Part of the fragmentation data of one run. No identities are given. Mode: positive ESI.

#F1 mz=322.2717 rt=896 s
* 198.196 <12>
* 201.179 <5>
* 208.011 <6>
* 211.071 <5>
* 219.236 <5>
* 224.174 <10>
* 252.158 <5>
* 262.154 <6>
* 263.234 <7>
* 264.220 <8>
* 276.232 <4>
* 279.198 <4>
* 280.146 <5>
* 287.275 <14>
* 290.195 <8>
* 304.293 <100>
* 305.296 <69>

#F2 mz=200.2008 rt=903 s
* 102.091 <1>
* 200.201 <100>

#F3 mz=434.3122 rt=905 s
* 128.884 <16>
* 209.026 <15>
* 212.933 <9>
* 312.311 <10>
* 320.886 <25>
* 322.065 <26>
* 322.973 <48>
* 374.239 <9>
* 376.377 <16>
* 377.375 <13>
* 378.251 <20>
* 379.314 <13>
* 388.329 <10>
* 389.299 <10>
* 398.335 <10>
* 416.318 <54>
* 417.388 <100>
* 424.979 <9>

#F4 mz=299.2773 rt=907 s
* 183.130 <4>
* 220.080 <16>
* 221.086 <19>
* 246.182 <8>
* 264.224 <29>
* 281.196 <13>
* 282.211 <100>

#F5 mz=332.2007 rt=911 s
* 111.130 <13>
* 149.050 <17>
* 151.068 <12>
* 193.177 <16>
* 201.058 <14>
* 244.197 <38>
* 248.107 <26>
* 254.097 <11>
* 258.192 <14>
* 272.340 <16>
* 274.248 <22>
* 286.683 <24>
* 288.259 <33>
* 290.254 <16>
* 297.135 <29>
* 313.383 <15>
* 314.368 <89>
* 315.298 <100>

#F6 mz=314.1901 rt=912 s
* 219.123 <26>
* 279.229 <5>
* 296.295 <78>
* 297.193 <100>

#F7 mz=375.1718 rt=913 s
* 263.047 <26>
* 319.110 <100>
* 375.173 <98>

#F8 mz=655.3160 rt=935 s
* 181.026 <11>
* 283.110 <11>
* 313.120 <31>
* 369.183 <46>
* 487.129 <14>
* 543.192 <100>
* 599.254 <83>
* 655.317 <22>

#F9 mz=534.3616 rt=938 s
* 319.109 <5>
* 320.114 <18>
* 321.116 <11>
* 375.173 <20>
* 376.176 <80>
* 377.179 <100>
* 432.237 <11>
* 433.241 <30>

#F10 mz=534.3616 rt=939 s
* 432.322 <10>
* 433.330 <19>
* 488.518 <31>
* 489.398 <100>

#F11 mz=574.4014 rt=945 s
* 130.936 <8>
* 133.053 <14>
* 185.049 <7>
* 300.183 <9>
* 389.226 <36>
* 401.119 <15>
* 418.471 <12>
* 431.325 <15>
* 447.410 <11>
* 487.424 <100>
* 511.227 <21>
* 512.692 <19>
* 514.040 <41>
* 523.250 <8>
* 529.430 <28>
* 539.153 <9>
* 556.428 <42>
* 557.505 <28>

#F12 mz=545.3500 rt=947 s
* 182.173 <5>
* 184.088 <100>
* 185.141 <7>
* 208.153 <8>
* 226.157 <5>
* 249.088 <21>
* 348.232 <13>
* 350.377 <10>
* 388.403 <13>
* 471.367 <20>
* 481.425 <4>
* 485.428 <15>
* 503.599 <10>
* 527.319 <54>

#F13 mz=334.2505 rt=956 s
* 257.184 <5>
* 278.319 <5>
* 280.339 <100>
* 298.335 <8>
* 316.300 <50>
* 317.304 <11>

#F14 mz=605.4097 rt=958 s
* 247.129 <8>
* 265.166 <29>
* 266.057 <4>
* 267.043 <6>
* 306.789 <4>
* 520.415 <9>
* 531.711 <6>
* 545.286 <12>
* 546.329 <27>
* 547.329 <100>
* 569.273 <8>
* 570.483 <5>
* 587.408 <19>
* 588.627 <4>

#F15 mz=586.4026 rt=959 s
* 182.128 <10>
* 274.263 <12>
* 335.945 <8>
* 464.304 <12>
* 476.158 <11>
* 501.373 <37>
* 505.425 <11>
* 510.210 <9>
* 512.216 <16>
* 523.552 <18>
* 525.288 <12>
* 526.365 <14>
* 527.282 <11>
* 541.575 <17>
* 543.373 <36>
* 568.432 <52>
* 569.416 <100>
* 571.051 <9>

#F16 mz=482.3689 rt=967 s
* 227.141 <12>
* 464.329 <21>
* 465.455 <100>

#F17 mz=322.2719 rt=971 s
* 137.096 <6>
* 175.965 <5>
* 179.200 <8>
* 182.138 <7>
* 203.134 <8>
* 210.833 <9>
* 217.033 <6>
* 245.272 <5>
* 262.173 <6>
* 263.180 <9>
* 265.114 <10>
* 266.183 <9>
* 267.324 <7>
* 276.265 <5>
* 280.243 <21>
* 287.269 <27>
* 304.342 <100>
* 305.338 <79>

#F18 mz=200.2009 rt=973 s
* 102.091 <1>
* 200.201 <100>

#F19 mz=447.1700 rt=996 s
* 158.949 <6>
* 176.991 <4>
* 215.168 <11>
* 222.949 <10>
* 241.099 <8>
* 258.991 <13>
* 271.193 <17>
* 279.090 <25>
* 335.159 <100>
* 391.125 <91>
* 429.208 <7>
* 431.155 <6>

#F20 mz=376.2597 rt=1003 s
* 182.072 <7>
* 209.166 <13>
* 255.289 <11>
* 275.222 <7>
* 288.113 <9>
* 291.024 <17>
* 293.265 <44>
* 294.125 <8>
* 298.163 <7>
* 302.154 <18>
* 316.327 <11>
* 318.906 <20>
* 320.218 <100>
* 321.200 <12>
* 331.034 <8>
* 341.295 <9>
* 358.312 <62>
* 359.261 <50>

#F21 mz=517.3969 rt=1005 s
* 363.275 <11>
* 388.282 <7>
* 431.337 <100>
* 461.334 <8>
* 487.399 <11>
* 517.398 <77>

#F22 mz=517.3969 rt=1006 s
* 362.341 <4>
* 364.303 <24>
* 431.363 <100>
* 461.395 <22>
* 487.442 <39>
* 499.390 <5>

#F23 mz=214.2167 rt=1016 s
* 60.999 <6>
* 72.090 <5>
* 99.113 <5>
* 101.022 <8>
* 112.026 <8>
* 112.942 <6>
* 114.091 <8>
* 129.025 <9>
* 130.125 <5>
* 156.131 <15>
* 157.111 <16>
* 157.991 <100>
* 171.120 <4>
* 171.944 <5>
* 178.154 <17>
* 179.126 <45>
* 196.214 <31>

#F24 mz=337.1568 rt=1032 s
* 109.101 <6>
* 121.101 <3>
* 123.117 <6>
* 130.953 <2>
* 135.081 <7>
* 160.174 <2>
* 167.083 <3>
* 187.113 <3>
* 263.199 <3>
* 274.061 <3>
* 292.206 <3>
* 294.063 <2>
* 303.306 <2>
* 319.262 <7>
* 337.156 <100>

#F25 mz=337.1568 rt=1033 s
* 135.050 <5>
* 153.111 <6>
* 163.078 <5>
* 165.024 <7>
* 209.219 <6>
* 215.230 <8>
* 245.245 <4>
* 255.234 <4>
* 265.176 <6>
* 279.294 <14>
* 281.119 <5>
* 283.200 <4>
* 289.264 <6>
* 295.314 <7>
* 301.326 <5>
* 319.256 <100>
* 320.267 <4>

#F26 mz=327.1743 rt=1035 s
* 104.958 <7>
* 133.157 <8>
* 141.101 <6>
* 177.159 <6>
* 181.223 <8>
* 205.152 <8>
* 207.140 <40>
* 223.040 <9>
* 225.178 <7>
* 239.166 <7>
* 249.204 <14>
* 251.003 <100>
* 267.134 <21>
* 269.056 <11>
* 271.229 <8>
* 285.343 <10>
* 309.292 <63>
* 310.362 <11>

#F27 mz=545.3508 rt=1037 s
* 231.023 <25>
* 253.272 <19>
* 345.239 <21>
* 353.283 <22>
* 392.319 <24>
* 444.462 <26>
* 445.243 <20>
* 459.564 <53>
* 469.478 <36>
* 483.345 <23>
* 484.447 <22>
* 485.260 <52>
* 487.432 <42>
* 500.436 <58>
* 503.541 <33>
* 527.433 <100>
* 528.380 <56>
* 533.473 <39>

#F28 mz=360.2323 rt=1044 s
* 95.034 <5>
* 110.925 <10>
* 185.009 <10>
* 200.166 <6>
* 206.158 <9>
* 207.112 <6>
* 220.178 <7>
* 221.098 <8>
* 239.199 <10>
* 256.210 <8>
* 275.015 <29>
* 277.091 <8>
* 301.240 <11>
* 304.211 <14>
* 315.293 <25>
* 321.756 <11>
* 342.286 <100>
* 351.961 <12>

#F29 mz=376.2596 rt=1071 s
* 111.094 <10>
* 123.121 <11>
* 172.210 <13>
* 173.147 <23>
* 174.852 <11>
* 195.165 <13>
* 255.215 <16>
* 291.045 <26>
* 292.103 <28>
* 293.126 <34>
* 302.207 <26>
* 316.304 <14>
* 319.247 <36>
* 320.178 <100>
* 323.379 <10>
* 341.203 <16>
* 358.230 <88>
* 359.323 <65>

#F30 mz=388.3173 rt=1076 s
* 166.000 <13>
* 175.085 <13>
* 237.036 <11>
* 269.261 <49>
* 270.226 <13>
* 283.256 <13>
* 290.052 <11>
* 315.819 <15>
* 325.327 <20>
* 328.278 <15>
* 330.259 <12>
* 331.221 <13>
* 342.290 <10>
* 343.305 <24>
* 344.179 <10>
* 356.271 <14>
* 370.403 <67>
* 371.284 <100>

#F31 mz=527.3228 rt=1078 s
* 191.051 <50>
* 398.149 <45>
* 454.295 <45>
* 484.350 <7>
* 509.554 <26>
* 510.347 <100>

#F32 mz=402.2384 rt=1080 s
* 183.071 <3>
* 190.083 <2>
* 205.144 <2>
* 262.222 <3>
* 283.305 <7>
* 307.202 <2>
* 317.302 <7>
* 321.102 <5>
* 325.186 <2>
* 328.337 <3>
* 339.394 <3>
* 342.241 <6>
* 347.274 <2>
* 357.344 <5>
* 361.113 <2>
* 384.355 <29>
* 393.386 <3>
* 402.233 <100>

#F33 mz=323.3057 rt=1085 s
* 123.099 <13>
* 151.056 <7>
* 179.130 <5>
* 201.091 <6>
* 212.167 <5>
* 221.190 <6>
* 245.070 <6>
* 249.137 <10>
* 253.278 <7>
* 263.194 <7>
* 265.262 <7>
* 267.213 <6>
* 268.261 <20>
* 278.310 <41>
* 287.343 <29>
* 305.254 <100>
* 306.332 <15>
* 307.356 <10>

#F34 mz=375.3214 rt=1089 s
* 107.010 <17>
* 124.951 <23>
* 135.023 <18>
* 155.061 <13>
* 170.135 <11>
* 172.098 <25>
* 188.104 <41>
* 191.133 <13>
* 233.233 <11>
* 291.086 <24>
* 293.124 <26>
* 302.228 <13>
* 315.256 <9>
* 316.132 <38>
* 319.121 <100>
* 347.317 <14>
* 357.262 <48>
* 358.301 <21>

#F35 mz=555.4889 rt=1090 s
* 182.117 <6>
* 243.202 <16>
* 261.170 <36>
* 278.227 <100>
* 327.187 <12>
* 328.246 <19>
* 329.206 <15>
* 415.358 <31>
* 426.002 <6>
* 468.314 <5>
* 469.974 <9>
* 471.255 <9>
* 495.442 <17>
* 497.447 <13>
* 537.361 <29>
* 538.358 <26>
* 539.464 <65>
* 547.152 <12>

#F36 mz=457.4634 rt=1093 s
* 128.954 <11>
* 161.855 <6>
* 181.979 <6>
* 228.232 <68>
* 229.236 <100>
* 230.238 <42>
* 361.089 <7>
* 372.145 <10>
* 399.045 <6>

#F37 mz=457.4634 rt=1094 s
* 228.200 <51>
* 229.191 <100>
* 230.199 <54>

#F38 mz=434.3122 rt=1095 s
* 91.117 <6>
* 98.984 <50>
* 106.956 <5>
* 149.853 <5>
* 155.898 <28>
* 157.897 <100>
* 202.083 <4>
* 210.950 <9>
* 224.979 <79>
* 275.968 <6>
* 276.237 <4>
* 300.230 <22>
* 376.261 <10>
* 396.168 <5>

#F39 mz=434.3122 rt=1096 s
* 211.047 <13>
* 300.302 <36>
* 301.329 <15>
* 313.210 <14>
* 320.948 <41>
* 322.283 <17>
* 322.961 <69>
* 323.904 <13>
* 349.314 <12>
* 376.338 <19>
* 378.281 <15>
* 379.286 <11>
* 388.375 <13>
* 389.395 <13>
* 392.279 <12>
* 416.416 <100>
* 417.393 <62>
* 426.056 <21>

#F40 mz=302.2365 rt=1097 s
* 149.051 <5>
* 257.142 <6>
* 267.293 <21>
* 275.257 <4>
* 284.335 <23>
* 285.213 <100>

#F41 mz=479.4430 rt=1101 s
* 250.187 <41>
* 251.166 <100>
* 252.162 <74>
* 366.260 <5>
* 367.277 <7>
* 395.108 <5>
* 419.343 <5>
* 421.343 <5>
* 461.397 <25>
* 462.329 <14>

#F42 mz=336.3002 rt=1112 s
* 170.128 <15>
* 180.165 <13>
* 186.055 <7>
* 207.025 <9>
* 212.047 <13>
* 228.066 <9>
* 267.198 <6>
* 276.213 <15>
* 280.245 <21>
* 282.355 <7>
* 291.282 <7>
* 293.132 <10>
* 295.229 <10>
* 300.357 <8>
* 305.353 <6>
* 308.329 <7>
* 318.389 <100>
* 319.204 <65>

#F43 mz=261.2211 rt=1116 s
* 121.022 <7>
* 135.062 <11>
* 145.074 <4>
* 147.071 <6>
* 149.139 <16>
* 159.072 <5>
* 161.060 <7>
* 163.084 <17>
* 173.101 <8>
* 177.135 <5>
* 187.119 <5>
* 233.243 <4>
* 243.195 <100>

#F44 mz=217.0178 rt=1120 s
* 90.014 <9>
* 97.003 <5>
* 109.084 <10>
* 115.061 <7>
* 118.996 <9>
* 121.102 <10>
* 129.009 <11>
* 133.087 <40>
* 135.141 <10>
* 146.921 <48>
* 149.105 <11>
* 154.993 <47>
* 157.109 <35>
* 161.053 <33>
* 173.060 <61>
* 175.043 <53>
* 189.191 <34>
* 199.079 <100>

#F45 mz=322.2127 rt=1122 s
* 100.864 <4>
* 109.101 <7>
* 127.876 <4>
* 132.969 <3>
* 134.173 <3>
* 140.844 <4>
* 177.036 <3>
* 229.277 <3>
* 285.356 <3>
* 303.712 <4>
* 319.013 <4>
* 322.213 <100>

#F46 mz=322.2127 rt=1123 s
* 99.072 <9>
* 110.988 <7>
* 149.151 <16>
* 179.077 <14>
* 205.074 <9>
* 209.182 <7>
* 231.292 <7>
* 245.250 <16>
* 248.228 <7>
* 262.311 <11>
* 263.314 <27>
* 265.024 <40>
* 267.165 <8>
* 280.300 <26>
* 286.297 <15>
* 294.365 <7>
* 304.378 <100>
* 305.301 <69>

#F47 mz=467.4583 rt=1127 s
* 228.183 <71>
* 239.104 <6>
* 240.187 <100>
* 407.394 <11>
* 409.404 <5>
* 421.199 <9>
* 431.470 <18>
* 435.369 <5>
* 449.435 <49>
* 450.382 <8>
* 451.456 <13>
* 458.986 <6>

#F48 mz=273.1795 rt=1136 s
* 135.018 <10>
* 147.046 <7>
* 149.086 <21>
* 151.118 <8>
* 157.071 <7>
* 161.083 <6>
* 175.131 <13>
* 187.208 <9>
* 199.204 <10>
* 200.143 <7>
* 203.136 <73>
* 215.132 <13>
* 217.198 <35>
* 229.250 <9>
* 231.164 <13>
* 245.199 <15>
* 255.210 <100>
* 256.314 <11>

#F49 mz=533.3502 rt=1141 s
* 305.285 <10>
* 309.226 <9>
* 313.345 <8>
* 339.271 <10>
* 363.367 <9>
* 391.482 <27>
* 392.449 <100>
* 403.438 <11>
* 432.381 <17>
* 445.490 <8>
* 459.454 <11>
* 471.562 <9>
* 473.572 <11>
* 477.365 <7>
* 487.522 <18>
* 488.380 <94>
* 515.521 <62>
* 516.573 <24>

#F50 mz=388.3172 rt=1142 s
* 123.097 <12>
* 163.113 <13>
* 220.097 <11>
* 269.310 <12>
* 292.316 <12>
* 311.305 <14>
* 312.837 <15>
* 325.279 <12>
* 327.379 <12>
* 332.346 <37>
* 343.290 <36>
* 347.248 <15>
* 353.307 <21>
* 356.439 <15>
* 370.298 <100>
* 371.352 <95>
* 372.284 <16>
* 388.318 <100>

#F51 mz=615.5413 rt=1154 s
* 460.438 <5>
* 476.459 <29>
* 477.522 <5>
* 502.461 <22>
* 503.457 <100>
* 504.447 <18>

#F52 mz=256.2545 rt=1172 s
* 219.155 <7>
* 220.190 <13>
* 221.187 <50>
* 238.212 <21>
* 239.212 <100>

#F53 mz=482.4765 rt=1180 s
* 128.954 <8>
* 133.086 <10>
* 255.255 <6>
* 283.175 <8>
* 339.291 <27>
* 340.294 <20>
* 341.296 <100>
* 398.158 <11>
* 454.534 <4>

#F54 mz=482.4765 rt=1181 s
* 228.225 <30>
* 229.288 <17>
* 254.244 <46>
* 255.228 <57>
* 283.209 <11>
* 339.316 <18>
* 340.311 <18>
* 341.313 <100>
* 351.296 <4>
* 398.237 <12>
* 409.364 <5>
* 422.375 <4>
* 423.467 <6>
* 446.531 <4>
* 447.421 <5>
* 464.425 <26>
* 465.515 <75>
* 466.539 <4>

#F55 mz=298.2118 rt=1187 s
* 253.213 <14>
* 263.242 <7>
* 280.236 <100>
* 281.222 <17>

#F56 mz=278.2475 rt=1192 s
* 95.085 <8>
* 109.101 <10>
* 121.101 <7>
* 123.117 <13>
* 135.117 <7>
* 149.133 <9>
* 163.148 <7>
* 197.818 <5>
* 243.211 <37>
* 261.222 <100>

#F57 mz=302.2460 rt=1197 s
* 135.025 <10>
* 149.110 <12>
* 184.181 <5>
* 186.089 <5>
* 197.138 <5>
* 201.199 <6>
* 232.127 <5>
* 242.230 <5>
* 257.207 <6>
* 265.175 <7>
* 267.198 <15>
* 284.212 <47>
* 285.237 <100>

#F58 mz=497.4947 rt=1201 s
* 104.107 <43>
* 128.953 <14>
* 132.988 <12>
* 164.921 <15>
* 184.074 <100>
* 185.076 <14>
* 242.249 <20>
* 242.945 <33>
* 243.252 <31>
* 243.941 <17>
* 244.252 <17>
* 244.943 <51>
* 365.023 <29>
* 373.369 <13>
* 375.657 <12>
* 392.019 <12>
* 441.220 <20>
* 479.335 <25>

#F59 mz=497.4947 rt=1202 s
* 220.072 <6>
* 242.304 <23>
* 243.169 <38>
* 244.176 <32>
* 244.887 <4>
* 254.169 <40>
* 255.201 <100>
* 256.207 <55>
* 409.393 <7>
* 423.321 <4>
* 437.332 <13>
* 442.209 <5>
* 479.404 <31>
* 480.443 <7>

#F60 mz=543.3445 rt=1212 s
* 178.966 <21>
* 315.246 <21>
* 316.179 <20>
* 403.336 <34>
* 430.528 <26>
* 436.916 <19>
* 448.097 <20>
* 458.480 <21>
* 459.358 <19>
* 460.518 <28>
* 483.420 <30>
* 485.367 <36>
* 487.165 <52>
* 507.455 <18>
* 508.485 <24>
* 525.284 <100>
* 526.168 <50>
* 534.745 <38>

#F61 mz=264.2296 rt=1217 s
* 95.085 <8>
* 95.097 <6>
* 97.103 <8>
* 154.069 <7>
* 172.115 <6>
* 175.818 <8>
* 182.008 <7>
* 186.070 <7>
* 222.977 <100>
* 223.978 <33>
* 240.088 <7>
* 264.231 <30>

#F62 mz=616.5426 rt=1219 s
* 140.139 <4>
* 462.497 <8>
* 475.532 <7>
* 476.488 <23>
* 477.511 <25>
* 502.485 <26>
* 503.507 <100>
* 504.538 <97>
* 505.451 <7>
* 561.237 <11>
* 598.540 <5>
* 599.564 <6>

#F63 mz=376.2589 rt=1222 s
* 224.271 <16>
* 233.259 <12>
* 279.244 <10>
* 292.061 <10>
* 293.223 <25>
* 302.244 <21>
* 316.169 <100>
* 317.140 <17>
* 318.198 <10>
* 319.298 <8>
* 320.108 <11>
* 321.117 <37>
* 341.271 <7>
* 345.243 <9>
* 348.387 <8>
* 358.324 <83>
* 359.388 <28>
* 360.184 <8>

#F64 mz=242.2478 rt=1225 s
* 85.115 <8>
* 88.105 <96>
* 100.007 <5>
* 102.050 <100>
* 130.134 <30>
* 150.058 <10>
* 158.183 <9>
* 223.214 <18>
* 226.274 <6>

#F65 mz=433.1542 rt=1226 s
* 171.107 <4>
* 215.071 <10>
* 223.006 <10>
* 244.974 <9>
* 271.284 <11>
* 279.094 <29>
* 321.003 <30>
* 335.184 <91>
* 377.092 <100>
* 415.308 <5>
* 416.392 <10>

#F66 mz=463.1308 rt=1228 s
* 107.941 <40>
* 109.100 <45>
* 123.117 <55>
* 128.954 <100>
* 164.932 <49>
* 208.192 <45>
* 230.088 <37>
* 241.860 <42>
* 247.728 <48>
* 264.943 <43>
* 320.214 <44>
* 321.132 <42>
* 339.052 <44>
* 399.003 <51>
* 432.399 <44>

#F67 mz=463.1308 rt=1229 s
* 205.068 <9>
* 255.195 <17>
* 323.190 <7>
* 333.369 <9>
* 375.317 <7>
* 376.382 <21>
* 389.341 <11>
* 403.491 <39>
* 407.332 <8>
* 417.304 <9>
* 419.407 <9>
* 420.368 <13>
* 427.397 <13>
* 435.489 <11>
* 444.544 <22>
* 445.433 <100>
* 446.337 <43>
* 447.525 <9>

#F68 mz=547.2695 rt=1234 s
* 237.026 <7>
* 267.161 <7>
* 290.269 <6>
* 294.263 <9>
* 316.126 <7>
* 420.000 <6>
* 473.423 <9>
* 485.338 <6>
* 487.238 <14>
* 489.406 <11>
* 490.299 <7>
* 491.270 <64>
* 502.495 <7>
* 511.556 <14>
* 517.477 <6>
* 529.490 <100>
* 530.388 <49>
* 536.890 <6>

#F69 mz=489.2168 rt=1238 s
* 147.021 <15>
* 321.029 <56>
* 377.092 <100>
* 433.154 <31>
* 489.217 <57>

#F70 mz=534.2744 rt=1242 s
* 433.170 <100>
* 478.304 <12>
* 489.203 <10>

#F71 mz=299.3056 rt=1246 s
* 95.086 <86>
* 102.990 <71>
* 149.096 <80>
* 207.802 <68>
* 210.030 <65>
* 215.142 <100>
* 234.741 <66>
* 271.148 <64>
* 288.892 <71>

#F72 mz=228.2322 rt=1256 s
* 69.094 <10>
* 83.088 <7>
* 102.032 <100>
* 112.060 <4>
* 115.023 <5>
* 116.146 <11>
* 128.130 <14>
* 130.116 <17>
* 144.057 <21>
* 149.126 <19>
* 163.200 <8>
* 168.122 <19>
* 211.249 <43>

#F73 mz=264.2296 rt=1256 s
* 95.049 <10>
* 109.058 <12>
* 121.031 <8>
* 135.115 <5>
* 137.098 <5>
* 138.103 <5>
* 149.108 <7>
* 151.110 <9>
* 161.063 <9>
* 161.994 <8>
* 163.099 <12>
* 164.142 <7>
* 165.061 <5>
* 175.112 <6>
* 179.185 <5>
* 245.175 <45>
* 246.195 <100>
* 247.148 <6>

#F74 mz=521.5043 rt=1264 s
* 242.241 <12>
* 245.275 <4>
* 263.189 <11>
* 280.271 <100>
* 503.490 <7>

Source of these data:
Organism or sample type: Homo sapiens
Acquired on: LTQ Orbitrap Velos
Treatment: icMERS-CoV infection
Material: Calu-3 2B4 cells
Method: lipidomics, positive mode
Time: 18 hours
Data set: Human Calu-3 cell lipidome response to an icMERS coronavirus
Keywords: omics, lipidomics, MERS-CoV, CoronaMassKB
